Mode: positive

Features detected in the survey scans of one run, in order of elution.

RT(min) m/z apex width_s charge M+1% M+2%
7.16 621.434 5.7e1 4 - - -
7.16 213.148 5.7e1 5 - - -
7.16 133.102 4.3e1 5 - - -
7.16 135.117 3.4e1 6 - - -
7.16 171.106 2.7e1 4 - - -
7.16 475.342 2.2e1 4 - - -
7.16 107.086 1.9e1 5 - - -
7.17 708.370 7.0e1 5 1 71 -
7.17 604.430 4.3e1 5 - - -
7.17 695.401 3.9e1 3 - - -
7.17 387.145 3.5e1 5 - - -
7.18 360.271 6.1e1 6 - - -
7.18 594.283 4.6e1 5 - - -
7.19 365.137 6.2e1 6 - - -
7.20 557.160 4.6e1 5 - - -
7.20 384.153 2.5e1 3 - - -
7.21 598.315 2.8e1 2 - - -
7.22 297.221 3.2e1 6 - - -
7.22 603.276 3.1e1 5 1 55 -
7.23 315.232 2.3e1 4 - - -
7.26 113.964 5.9e1 31 - - -
7.26 141.958 3.3e1 8 - - -
7.29 130.966 5.7e1 25 - - -
7.29 110.016 2.2e1 8 - - -
7.29 1461.787 2.2e1 4 - - -
7.29 154.995 1.9e1 10 - - -
7.31 186.958 4.1e1 21 - - -
7.31 549.138 3.2e1 5 - - -
7.31 659.134 2.4e1 3 - - -
7.32 111.982 3.2e1 8 - - -
7.37 111.985 2.7e1 11 - - -
7.40 128.952 5.1e1 13 - - -
7.41 401.167 3.0e1 5 - - -
7.42 401.178 2.5e1 6 - - -
7.47 599.177 2.2e1 5 - - -
7.51 147.116 7.1e1 5 - - -
7.51 323.079 6.1e1 5 - - -
7.52 283.064 4.9e1 5 - - -
7.52 238.064 4.0e1 4 - - -
7.52 211.138 2.4e1 9 - - -
7.53 165.128 8.1e1 5 - - -
7.55 612.297 5.8e1 6 - - -
7.57 362.289 4.8e1 5 - - -
7.57 721.407 3.3e1 4 - - -
7.58 685.455 6.2e1 4 - - -
7.58 159.117 5.8e1 6 - - -
7.58 712.398 4.7e1 4 - - -
7.58 389.166 4.2e1 6 - - -
7.58 625.464 3.3e1 5 - - -
7.59 278.220 7.8e1 5 - - -
7.59 177.126 7.5e1 6 - - -
7.59 376.302 5.5e1 7 1 27 -
7.59 369.199 5.4e1 4 - - -
7.59 713.393 4.5e1 6 - - -
7.59 171.104 2.9e1 4 - - -
7.59 851.540 2.3e1 3 - - -
7.59 387.163 8.4e1 6 - - -
7.59 489.351 5.0e1 5 - - -
7.59 481.312 3.6e1 4 - - -
7.59 736.372 3.3e1 4 - - -
7.59 151.113 2.8e1 5 - - -
7.60 213.147 6.8e1 4 1 24 -
7.60 267.068 4.1e1 6 - - -
7.60 1098.553 3.5e1 5 - - -
7.60 426.170 2.5e1 4 - - -
7.61 386.170 2.9e1 6 - - -
7.61 313.234 2.3e1 5 - - -
7.62 167.144 3.3e1 6 - - -
7.63 165.127 3.6e1 6 - - -
7.66 598.309 6.3e1 5 - - -
7.66 599.314 4.6e1 6 - - -
7.68 239.068 2.8e1 6 - - -
7.69 133.101 6.6e1 5 - - -
7.69 137.132 6.5e1 5 - - -
7.69 750.298 4.8e1 3 1 48 -
7.69 121.103 3.7e1 4 - - -
7.69 277.089 1.8e1 4 - - -
7.70 119.085 8.2e1 5 1 10 -
7.70 135.117 5.9e1 5 - - -
7.70 749.300 5.7e1 4 - - -
7.70 481.237 2.9e1 3 - - -
7.70 270.084 2.6e1 5 - - -
7.70 107.086 2.3e1 6 - - -
7.70 105.071 3.9e1 6 - - -
7.70 123.079 2.2e1 5 - - -
7.70 137.096 1.9e1 4 - - -
7.71 121.099 3.3e1 5 - - -
7.71 309.107 2.7e1 3 - - -
7.71 536.142 2.3e1 4 - - -
7.72 109.101 2.0e1 3 - - -
7.73 566.306 1.9e1 2 - - -
7.76 111.983 2.2e1 7 - - -
7.83 186.955 4.2e1 10 - - -
7.83 139.989 2.1e1 10 - - -
7.86 111.980 2.3e1 7 - - -
7.87 184.985 2.0e1 2 - - -
7.88 154.991 2.0e1 4 - - -
7.88 115.964 1.8e1 6 - - -
7.91 110.018 2.1e1 8 - - -
7.91 603.347 2.0e1 5 - - -
7.92 505.275 5.0e1 5 - - -
7.92 602.353 4.9e1 6 - - -
7.92 680.264 4.0e1 6 - - -
7.93 283.241 6.1e1 5 - - -
7.93 679.259 3.2e1 6 - - -
7.94 257.226 8.1e1 6 - - -
7.94 568.323 6.2e1 3 - - -
7.94 684.252 2.9e1 4 - - -
7.95 513.287 4.7e1 7 - - -
7.95 1222.552 2.0e1 3 1 60 -
7.96 487.272 2.9e1 6 - - -
7.96 641.238 2.6e1 3 - - -
7.96 605.307 2.6e1 4 1 50 -
7.97 141.961 3.9e1 16 - - -
7.97 284.240 2.0e1 6 - - -
7.97 565.296 1.8e1 4 - - -
7.98 547.283 3.6e1 6 - - -
8.00 111.985 2.6e1 15 - - -
8.00 115.962 2.3e1 6 - - -
8.06 557.169 2.4e1 4 - - -
8.12 141.960 4.1e1 10 - - -
8.13 186.958 4.1e1 21 - - -
8.14 154.987 2.4e1 8 - - -
8.14 149.023 2.8e1 5 - - -
8.17 112.016 3.8e1 39 - - -
8.17 141.958 3.6e1 7 - - -
8.25 111.985 2.1e1 7 - - -
8.25 139.987 1.9e1 9 - - -
8.26 113.964 6.0e1 53 - - -
8.29 186.955 3.7e1 5 - - -
8.30 128.952 5.4e1 49 - - -
8.36 115.965 2.5e1 46 - - -
8.36 181.121 2.0e1 5 - - -
8.39 111.981 2.1e1 6 - - -
8.43 547.290 3.1e1 6 - - -
8.45 636.216 2.2e1 6 - - -
8.51 113.962 5.3e1 8 - - -
8.52 265.106 6.7e1 5 - - -
8.52 130.967 5.6e1 104 - - -
8.52 111.981 2.2e1 4 - - -
8.55 141.961 4.8e1 16 - - -
8.57 186.956 3.9e1 10 - - -
8.61 112.962 2.1e1 4 - - -
8.62 387.181 2.8e1 4 - - -
8.63 113.966 5.3e1 4 - - -
8.63 432.238 2.1e1 5 - - -
8.65 139.988 2.3e1 13 - - -
8.66 111.984 2.4e1 13 - - -
8.67 265.104 7.7e1 6 - - -
8.68 141.959 4.2e1 6 - - -
8.73 128.951 4.8e1 19 - - -
8.79 186.960 4.6e1 18 - - -
8.81 288.284 2.2e1 7 - - -
8.84 139.988 2.2e1 16 - - -
8.85 141.962 4.3e1 28 - - -
8.87 110.017 2.7e1 25 - - -
8.88 275.197 5.2e1 4 - - -
8.89 128.954 5.5e1 9 - - -
8.91 334.234 2.3e1 5 - - -
8.94 288.284 2.2e1 6 - - -
9.00 139.991 2.1e1 7 - - -
9.05 186.960 3.3e1 6 - - -
9.07 111.980 2.0e1 7 - - -
9.08 488.259 5.3e1 4 - - -
9.09 281.099 8.0e1 6 - - -
9.09 425.132 7.7e1 8 1 33 -
9.09 486.095 7.6e1 7 - - -
9.09 141.958 3.2e1 7 - - -
9.10 826.262 7.5e1 5 - - -
9.10 467.227 6.4e1 3 - - -
9.10 487.100 5.4e1 6 - - -
9.10 147.065 3.9e1 7 - - -
9.10 828.265 3.1e1 3 1 77 -
9.10 724.218 2.9e1 5 - - -
9.10 321.039 2.7e1 4 - - -
9.10 792.397 2.1e1 5 - - -
9.11 827.272 8.1e1 5 - - -
9.11 369.167 6.7e1 6 - - -
9.11 488.268 3.7e1 7 - - -
9.11 490.232 2.8e1 3 - - -
9.11 263.088 2.2e1 4 - - -
9.12 811.303 2.7e1 5 - - -
9.12 441.099 2.1e1 4 - - -
9.12 489.105 4.1e1 8 - - -
9.13 434.242 3.1e1 6 - - -
9.14 288.287 6.8e1 7 - - -
9.15 288.291 7.2e1 7 - - -
9.17 419.229 3.8e1 4 - - -
9.17 139.989 1.9e1 7 - - -
9.20 186.958 3.6e1 11 - - -
9.23 141.959 3.9e1 8 - - -
9.30 432.234 3.4e1 4 - - -
9.31 186.956 3.1e1 4 - - -
9.31 154.993 2.2e1 7 - - -
9.33 139.986 2.3e1 3 - - -
9.35 111.985 1.9e1 6 - - -
9.38 128.951 4.8e1 60 - - -
9.38 288.292 2.7e1 5 - - -
9.38 111.980 2.2e1 4 - - -
9.38 115.966 2.1e1 12 - - -
9.39 139.992 1.8e1 6 - - -
9.45 316.284 2.8e1 4 - - -
9.45 139.990 2.2e1 5 - - -
9.47 186.958 4.2e1 18 - - -
9.48 100.507 2.0e1 22 - - -
9.51 316.280 2.1e1 3 - - -
9.53 139.987 2.4e1 6 - - -
9.54 141.957 3.1e1 4 - - -
9.55 111.983 2.1e1 14 - - -
9.61 115.968 1.9e1 6 - - -
9.63 100.509 1.9e1 10 - - -
9.65 194.117 2.5e1 6 - - -
9.66 110.019 2.4e1 6 - - -
9.67 186.961 3.5e1 3 - - -
9.72 184.989 1.9e1 4 - - -
9.74 1179.630 2.5e1 3 - - -
9.74 115.964 2.4e1 22 - - -
9.75 1179.379 3.3e1 6 - - -
9.75 953.297 2.5e1 11 - - -
9.76 1191.366 2.4e1 4 - - -
9.76 275.200 2.3e1 9 - - -
9.76 944.097 2.0e1 7 - - -
9.77 943.690 2.4e1 7 - - -
9.78 1179.640 2.8e1 4 - - -
9.78 1179.879 2.1e1 10 - - -
9.79 953.494 2.2e1 7 - - -
9.79 159.969 1.9e1 4 - - -
9.82 1179.623 2.5e1 5 - - -
9.84 1179.121 2.1e1 3 - - -
9.87 186.956 3.6e1 15 - - -
9.88 154.990 1.9e1 5 - - -
9.96 387.196 2.0e1 7 - - -
10.00 128.952 3.9e1 7 - - -
10.00 115.965 2.3e1 18 - - -
10.02 139.988 3.0e1 29 - - -
10.03 141.962 4.2e1 9 - - -
10.05 415.208 6.9e1 9 - - -
10.05 437.192 3.6e1 4 - - -
10.06 460.267 8.0e1 7 1 28 -
10.07 158.962 8.1e1 72 - - -
10.08 110.017 2.8e1 25 - - -
10.09 318.297 6.1e1 8 - - -
10.09 154.987 2.0e1 4 - - -
10.15 437.192 2.0e1 2 - - -
10.16 338.234 2.8e1 6 - - -
10.17 128.950 3.1e1 24 - - -
10.18 130.969 3.2e1 11 - - -
10.20 128.953 3.2e1 6 - - -
10.22 141.965 4.5e1 5 - - -
10.22 186.956 2.9e1 10 - - -
10.23 381.262 5.9e1 3 - - -
10.23 1032.524 4.1e1 16 1 47 -
10.25 360.308 7.8e1 15 1 27 -
10.25 346.293 6.5e1 15 - - -
10.25 135.115 2.6e1 14 - - -
10.27 715.327 2.8e1 10 - - -
10.27 191.179 2.7e1 11 - - -
10.27 730.773 2.3e1 4 - - -
10.27 285.120 2.3e1 8 - - -
10.27 615.299 3.4e1 4 - - -
10.27 1370.773 3.0e1 4 - - -
10.27 1045.014 2.7e1 7 - - -
10.27 575.263 2.7e1 5 - - -
10.28 368.145 6.9e1 13 - - -
10.28 696.383 5.9e1 9 - - -
10.28 733.294 5.6e1 7 - - -
10.28 1406.652 3.3e1 3 1 97 39
10.28 358.155 2.7e1 3 - - -
10.29 1044.022 5.4e1 4 2 82 -
10.29 673.300 4.4e1 13 1 56 -
10.29 1042.506 4.0e1 6 2 79 -
10.29 1371.796 2.3e1 7 - - -
10.29 741.276 1.9e1 4 - - -
10.30 704.820 7.8e1 5 - - -
10.31 571.235 5.6e1 9 - - -
10.31 569.237 4.7e1 12 - - -
10.31 309.207 3.1e1 5 - - -
10.31 573.241 2.3e1 5 - - -
10.32 732.286 5.8e1 6 - - -
10.32 360.314 5.4e1 4 - - -
10.32 229.143 1.9e1 11 - - -
10.32 369.147 1.9e1 8 - - -
10.33 366.647 3.8e1 5 - - -
10.33 130.965 2.5e1 3 - - -
10.33 734.288 2.0e1 7 - - -
10.33 731.784 1.9e1 6 - - -
10.34 615.306 3.7e1 3 - - -
10.34 735.295 2.4e1 9 - - -
10.34 474.254 2.1e1 5 - - -
10.35 570.240 1.9e1 11 - - -
10.36 368.643 2.9e1 13 2 71 -
10.37 390.321 7.5e1 13 - - -
10.37 391.319 2.6e1 5 - - -
10.38 1042.496 2.9e1 4 - - -
10.38 406.175 2.6e1 6 - - -
10.38 575.256 2.6e1 4 - - -
10.38 111.984 2.1e1 4 - - -
10.38 732.293 6.8e1 5 - - -
10.38 707.325 4.3e1 4 - - -
10.38 262.228 3.4e1 5 - - -
10.38 1152.653 3.1e1 4 - - -
10.38 593.242 2.5e1 4 - - -
10.38 143.962 1.9e1 3 - - -
10.39 243.208 3.9e1 5 - - -
10.39 661.370 3.6e1 4 - - -
10.39 573.231 2.4e1 5 - - -
10.40 1375.723 6.3e1 3 - - -
10.40 336.259 4.3e1 4 - - -
10.40 568.228 2.7e1 4 - - -
10.41 1033.515 2.4e1 4 - - -
10.42 141.962 3.4e1 6 - - -
10.44 540.307 4.6e1 6 - - -
10.45 492.267 6.0e1 11 - - -
10.45 540.296 4.3e1 8 - - -
10.45 128.954 2.9e1 8 - - -
10.47 452.237 3.3e1 10 - - -
10.49 110.017 3.4e1 64 - - -
10.49 213.142 2.0e1 5 - - -
10.49 130.967 3.0e1 17 - - -
10.53 706.829 4.5e1 4 - - -
10.53 627.257 2.1e1 4 - - -
10.54 368.142 5.4e1 12 - - -
10.54 1043.505 4.3e1 4 2 98 -
10.54 492.261 3.4e1 5 - - -
10.54 1370.761 2.9e1 4 1 76 -
10.55 1042.505 2.4e1 8 - - -
10.55 703.839 2.1e1 5 - - -
10.55 115.966 2.1e1 20 - - -
10.55 1354.739 2.1e1 9 - - -
10.55 1045.501 2.1e1 3 - - -
10.55 733.296 5.3e1 3 - - -
10.55 674.294 2.5e1 5 - - -
10.55 309.206 2.4e1 6 - - -
10.56 677.374 5.8e1 7 1 47 -
10.56 673.305 5.4e1 11 1 47 -
10.56 733.285 5.0e1 5 1 53 -
10.56 366.142 3.9e1 12 - - -
10.56 593.240 3.6e1 4 - - -
10.56 1406.661 2.8e1 5 - - -
10.56 568.223 1.9e1 9 - - -
10.56 369.139 1.8e1 10 - - -
10.57 722.424 4.6e1 5 - - -
10.57 617.263 4.2e1 5 - - -
10.57 715.326 3.6e1 11 - - -
10.57 540.310 3.4e1 4 - - -
10.57 728.285 2.7e1 8 - - -
10.57 1353.742 2.6e1 8 - - -
10.57 1271.668 2.2e1 4 - - -
10.57 229.144 2.1e1 5 - - -
10.58 702.351 4.6e1 7 - - -
10.58 262.224 4.0e1 7 - - -
10.58 1353.719 2.9e1 7 - - -
10.58 703.334 2.8e1 7 - - -
10.58 358.156 2.6e1 8 - - -
10.58 709.426 2.3e1 5 - - -
10.58 285.118 2.0e1 8 - - -
10.59 704.833 6.7e1 8 - - -
10.59 355.275 4.7e1 11 - - -
10.59 571.239 2.9e1 10 - - -
10.60 633.274 5.2e1 3 - - -
10.60 707.317 4.2e1 6 - - -
10.60 722.434 3.1e1 7 - - -
10.60 1044.001 3.0e1 5 2 113 -
10.60 468.301 2.7e1 11 - - -
10.60 1043.002 2.2e1 10 - - -
10.60 696.393 5.1e1 6 - - -
10.60 468.308 3.5e1 5 - - -
10.60 577.268 3.3e1 4 - - -
10.61 569.234 3.3e1 12 - - -
10.63 577.278 3.5e1 8 - - -
10.63 660.365 2.9e1 5 - - -
10.64 336.263 4.6e1 6 - - -
10.64 1152.645 3.8e1 4 1 76 -
10.65 368.644 1.9e1 6 - - -
10.66 678.376 2.2e1 4 - - -
10.66 540.302 3.9e1 5 - - -
10.66 593.238 3.8e1 7 - - -
10.66 458.263 2.7e1 6 - - -
10.67 492.262 3.9e1 4 - - -
10.67 1153.640 2.7e1 3 - - -
10.68 243.209 5.4e1 11 - - -
10.68 595.276 4.9e1 6 - - -
10.68 677.361 4.5e1 2 - - -
10.68 262.223 3.3e1 4 - - -
10.68 452.243 2.5e1 6 - - -
10.68 1044.500 2.1e1 4 - - -
10.69 130.969 3.0e1 4 - - -
10.70 141.961 3.7e1 9 - - -
10.71 617.262 3.9e1 3 - - -
10.71 577.270 2.2e1 4 - - -
10.72 492.270 4.4e1 9 - - -
10.72 186.956 3.4e1 7 - - -
10.74 452.235 2.4e1 5 - - -
10.78 521.260 2.5e1 3 - - -
10.79 186.961 3.3e1 4 - - -
10.79 128.951 3.2e1 48 - - -
10.80 540.299 3.3e1 3 1 41 -
10.82 1046.551 3.0e1 5 - - -
10.86 115.966 2.3e1 8 - - -
10.89 520.262 5.5e1 4 - - -
